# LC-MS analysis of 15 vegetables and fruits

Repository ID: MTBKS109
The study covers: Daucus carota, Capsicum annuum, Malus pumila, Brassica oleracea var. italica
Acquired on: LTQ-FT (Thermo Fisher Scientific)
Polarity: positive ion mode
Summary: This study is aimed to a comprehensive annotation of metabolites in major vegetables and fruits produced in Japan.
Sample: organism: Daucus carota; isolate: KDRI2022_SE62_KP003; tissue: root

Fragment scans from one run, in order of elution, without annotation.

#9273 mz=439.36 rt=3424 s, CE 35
{"moz": [135.02,189.10,191.06,201.27,203.15,205.15,217.13,249.18,393.36,421.21], "abundance": [54,40,1000,46,327,75,61,159,212,169]}

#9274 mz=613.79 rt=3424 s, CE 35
{"moz": [435.24,449.30,452.87,467.26,468.14,523.37,564.25,569.43,582.18,596.21], "abundance": [348,306,224,794,171,292,1000,173,471,339]}

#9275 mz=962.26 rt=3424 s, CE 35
{"moz": [448.48,558.17,731.06,903.77], "abundance": [854,491,1000,274]}

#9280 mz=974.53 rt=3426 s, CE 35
{"moz": [469.03,508.35,925.68,930.86,937.69], "abundance": [135,295,641,122,1000]}

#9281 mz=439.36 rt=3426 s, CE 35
{"moz": [134.87,191.07,201.06,203.08,205.21,217.16,247.07,249.12,393.29,421.23], "abundance": [66,1000,90,332,56,75,57,121,187,144]}

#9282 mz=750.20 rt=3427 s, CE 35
{"moz": [321.32,450.02,461.07,479.04,571.31,588.51,703.77,720.13,722.60,738.79], "abundance": [701,435,958,1000,432,698,502,427,764,500]}

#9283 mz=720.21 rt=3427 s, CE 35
{"moz": [282.12,291.15,299.06,323.15,420.03,428.59,460.87,581.98,599.01,701.52], "abundance": [401,238,64,273,1000,75,669,145,77,56]}

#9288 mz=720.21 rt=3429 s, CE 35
{"moz": [282.04,291.11,298.56,323.17,420.03,428.95,429.56,461.05,582.01,701.79], "abundance": [448,98,41,170,1000,50,56,488,91,93]}

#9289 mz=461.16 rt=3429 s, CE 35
{"moz": [291.11,323.13,429.36,431.04,443.28], "abundance": [158,1000,25,16,20]}

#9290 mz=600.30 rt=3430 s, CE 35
{"moz": [350.22,351.05,368.23,453.27,471.30,525.31,564.28,582.26], "abundance": [27,10,38,1000,10,11,20,53]}

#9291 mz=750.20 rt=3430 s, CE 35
{"moz": [461.21,603.13,605.13,663.83,680.95,688.08,689.05,704.23,731.71,732.41], "abundance": [281,267,309,474,253,716,659,219,345,1000]}

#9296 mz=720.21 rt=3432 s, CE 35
{"moz": [225.19,282.06,291.20,299.05,323.12,419.94,429.20,461.06,599.13,641.53], "abundance": [33,427,182,30,259,1000,91,672,44,48]}

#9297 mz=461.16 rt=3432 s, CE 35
{"moz": [291.06,323.10,429.23,443.45], "abundance": [166,1000,40,12]}

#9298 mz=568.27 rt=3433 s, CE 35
{"moz": [274.14,277.13,336.10,390.15,403.34,421.07,438.63,439.27,532.25,550.11], "abundance": [1000,471,105,414,144,916,182,373,122,841]}

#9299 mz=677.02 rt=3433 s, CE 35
{"moz": [254.34,398.19,450.20,481.17,542.32,577.00,627.28,639.93,658.35,660.09], "abundance": [577,841,623,613,520,609,614,1000,630,859]}

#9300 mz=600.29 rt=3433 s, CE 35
{"moz": [350.21,368.24,453.26,471.18,564.22,582.16], "abundance": [26,41,1000,19,22,58]}

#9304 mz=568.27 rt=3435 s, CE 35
{"moz": [274.11,277.12,388.18,390.23,403.05,421.06,439.21,493.11,532.33,550.31], "abundance": [975,509,167,681,171,1000,454,141,293,658]}

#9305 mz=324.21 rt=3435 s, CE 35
{"moz": [212.02,268.13,306.03], "abundance": [29,1000,11]}

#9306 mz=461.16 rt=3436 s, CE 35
{"moz": [291.18,323.20,429.31,431.50,442.77,443.41], "abundance": [204,1000,17,17,25,14]}

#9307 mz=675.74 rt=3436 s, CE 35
{"moz": [269.15,315.34,316.08,325.32,482.83,599.53,616.19,654.45,657.12,658.19], "abundance": [493,766,449,608,476,591,544,511,1000,579]}

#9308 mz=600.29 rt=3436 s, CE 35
{"moz": [349.67,350.37,368.03,453.24,453.92,471.40,502.88,556.41,564.17,582.07], "abundance": [14,35,18,1000,21,17,17,12,32,71]}

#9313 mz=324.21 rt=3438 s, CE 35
{"moz": [211.96,268.12,306.19], "abundance": [28,1000,11]}

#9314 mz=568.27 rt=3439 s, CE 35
{"moz": [274.05,277.23,372.20,390.20,421.02,438.46,439.12,549.20,550.12,550.93], "abundance": [934,285,122,995,956,176,322,125,1000,130]}

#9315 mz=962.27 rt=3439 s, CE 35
{"moz": [269.91,336.88,339.07,467.98,613.33,662.03,822.99,824.08,872.69,911.65], "abundance": [116,159,117,755,213,1000,249,468,243,197]}

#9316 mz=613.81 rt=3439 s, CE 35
{"moz": [285.08,418.24,435.35,448.07,453.21,467.19,539.32,564.22,582.30,596.18], "abundance": [243,204,258,207,225,605,429,1000,518,860]}

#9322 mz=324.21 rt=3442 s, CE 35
{"moz": [212.03,268.11,305.89], "abundance": [31,1000,11]}

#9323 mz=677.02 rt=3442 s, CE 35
{"moz": [450.80,513.80,515.87,543.24,577.39,597.30,616.14,641.46,658.96,667.40], "abundance": [250,368,287,377,628,319,1000,327,375,375]}

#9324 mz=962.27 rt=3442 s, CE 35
{"moz": [339.17,460.94,468.01,661.64,662.31,735.50,768.06,824.13,941.79,942.42], "abundance": [206,63,1000,702,480,71,57,750,110,82]}

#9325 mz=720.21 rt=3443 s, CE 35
{"moz": [282.04,283.08,323.01,324.22,419.95,421.03,461.12,462.22,581.25,703.05], "abundance": [808,278,163,149,812,728,554,1000,108,292]}

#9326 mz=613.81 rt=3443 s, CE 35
{"moz": [349.39,435.35,452.91,467.30,474.48,539.12,564.19,581.41,582.29,595.21], "abundance": [287,276,330,695,264,534,1000,357,516,519]}

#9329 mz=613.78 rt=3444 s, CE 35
{"moz": [343.26,449.29,453.23,467.26,527.19,564.37,569.27,582.22,595.30,596.32], "abundance": [280,325,303,439,339,333,282,816,1000,659]}

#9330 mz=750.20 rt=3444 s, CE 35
{"moz": [444.38,503.37,529.48,586.99,605.45,626.92,690.22,704.35,706.27,731.98], "abundance": [390,253,368,348,421,489,265,519,688,1000]}

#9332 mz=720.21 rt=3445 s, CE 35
{"moz": [281.92,291.11,323.11,324.28,419.92,420.99,461.06,462.23,691.94,702.02], "abundance": [433,175,394,241,1000,932,466,723,254,436]}

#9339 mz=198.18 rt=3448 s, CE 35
{"moz": [68.83,80.88,82.85,92.96,94.91,96.90,107.01,113.97,121.02,128.01], "abundance": [436,425,1000,395,466,896,445,350,460,310]}

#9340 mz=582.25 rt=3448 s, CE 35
{"moz": [285.17,315.95,334.05,417.31,421.18,435.28,453.31,507.31,518.31,564.16], "abundance": [107,119,188,263,99,719,944,330,71,1000]}

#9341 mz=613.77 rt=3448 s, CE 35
{"moz": [285.04,435.33,449.47,467.11,539.21,564.29,567.53,582.34,595.29,596.24], "abundance": [290,641,639,508,407,400,297,474,1000,538]}

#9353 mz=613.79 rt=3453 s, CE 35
{"moz": [234.08,387.10,449.30,467.27,549.33,555.14,564.24,581.24,595.31,596.17], "abundance": [466,460,495,940,435,361,824,700,754,1000]}

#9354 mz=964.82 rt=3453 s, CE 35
{"moz": [452.36,470.23,657.17,814.70,826.02,835.29,868.33,889.47,932.58,946.99], "abundance": [708,968,314,447,1000,524,628,922,438,297]}

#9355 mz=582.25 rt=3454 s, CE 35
{"moz": [285.01,334.00,417.24,435.26,436.34,453.25,507.17,544.36,546.27,564.25], "abundance": [121,129,254,834,92,960,234,99,132,1000]}

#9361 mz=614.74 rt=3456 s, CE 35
{"moz": [364.30,435.09,467.24,484.70,539.21,564.29,577.87,582.27,596.40,597.14], "abundance": [365,359,570,210,274,1000,282,704,532,400]}

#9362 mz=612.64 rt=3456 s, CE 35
{"moz": [198.82,416.59,465.62,548.50,568.80,580.27,581.02,589.39,594.09,595.05], "abundance": [176,286,230,619,405,1000,212,250,680,762]}

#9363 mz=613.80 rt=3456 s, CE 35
{"moz": [319.19,359.31,449.24,550.34,564.33,569.47,582.23,591.36,595.28,596.22], "abundance": [354,541,1000,338,512,410,805,462,541,742]}

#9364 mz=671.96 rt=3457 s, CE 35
{"moz": [510.83,543.54,548.02,551.76,582.19,582.96,639.09,644.52,653.33,654.34], "abundance": [347,509,406,391,331,427,461,394,864,1000]}

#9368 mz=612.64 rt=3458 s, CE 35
{"moz": [353.32,483.26,492.59,499.10,548.33,549.17,567.13,580.34,594.35,595.24], "abundance": [259,250,234,417,693,520,509,1000,870,806]}

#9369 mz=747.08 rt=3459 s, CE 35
{"moz": [349.04,439.57,490.30,498.14,507.38,688.31,701.30,708.65,726.23,728.25], "abundance": [370,534,565,483,360,414,717,805,1000,814]}

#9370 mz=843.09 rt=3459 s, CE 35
{"moz": [668.61,749.32,784.32,786.20,806.90,819.77,823.73,825.32,833.40,843.46], "abundance": [414,374,347,1000,480,896,379,510,920,640]}

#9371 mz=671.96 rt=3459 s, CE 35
{"moz": [271.02,315.37,441.44,486.18,492.96,543.22,608.72,627.34,639.30,653.36], "abundance": [667,563,759,579,748,690,764,867,878,1000]}

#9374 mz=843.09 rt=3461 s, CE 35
{"moz": [302.61,636.24,692.71,726.18,729.28,755.39,782.14,784.72,788.71,825.13], "abundance": [387,985,367,919,175,393,192,175,552,1000]}

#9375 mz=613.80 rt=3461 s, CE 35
{"moz": [435.37,449.41,467.20,539.03,564.43,567.38,568.12,582.26,595.27,596.21], "abundance": [555,453,945,464,779,656,379,541,414,1000]}

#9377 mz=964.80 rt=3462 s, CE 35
{"moz": [339.23,587.29,663.37,723.06,772.66,789.29,803.26,826.15,851.00,899.85], "abundance": [548,657,507,303,643,1000,558,548,332,301]}

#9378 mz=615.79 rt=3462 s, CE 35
{"moz": [285.29,291.18,314.87,342.03,351.27,479.07,528.40,565.27,597.23,598.31], "abundance": [403,434,283,299,298,290,247,386,1000,759]}

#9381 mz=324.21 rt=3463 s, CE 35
{"moz": [212.07,268.11,306.09], "abundance": [39,1000,14]}

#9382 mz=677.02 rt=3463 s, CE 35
{"moz": [357.48,427.08,467.28,482.70,597.67,614.37,617.22,640.41,658.40,676.89], "abundance": [790,427,581,804,330,522,345,415,1000,340]}

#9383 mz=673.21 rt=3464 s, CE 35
{"moz": [414.23,539.18,594.80,613.34,627.61,634.98,637.10,654.29,655.07,655.92], "abundance": [312,321,379,365,701,372,1000,588,521,552]}

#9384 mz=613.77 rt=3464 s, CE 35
{"moz": [435.24,458.34,467.11,504.75,549.28,564.37,567.65,582.54,595.23,596.21], "abundance": [199,299,283,239,316,284,320,324,1000,275]}

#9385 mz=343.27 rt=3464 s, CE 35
{"moz": [247.22,251.13,255.17,269.03,297.15,301.94,307.23,325.20,326.14,333.74], "abundance": [25,19,17,18,30,24,31,1000,19,18]}

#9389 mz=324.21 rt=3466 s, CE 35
{"moz": [212.12,268.11,306.02], "abundance": [32,1000,17]}

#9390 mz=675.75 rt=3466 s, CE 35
{"moz": [421.90,528.82,590.56,598.08,612.68,629.11,630.23,644.90,652.82,657.22], "abundance": [251,250,316,311,503,514,383,636,366,1000]}

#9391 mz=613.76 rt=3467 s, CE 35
{"moz": [417.25,432.77,467.00,485.29,540.47,549.02,564.32,569.28,586.81,595.22], "abundance": [302,225,831,225,251,542,445,274,505,1000]}

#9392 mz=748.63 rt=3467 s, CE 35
{"moz": [362.01,397.36,651.52,674.36,691.98,698.33,702.35,710.18,712.42,729.68], "abundance": [399,426,925,803,544,694,544,860,1000,976]}
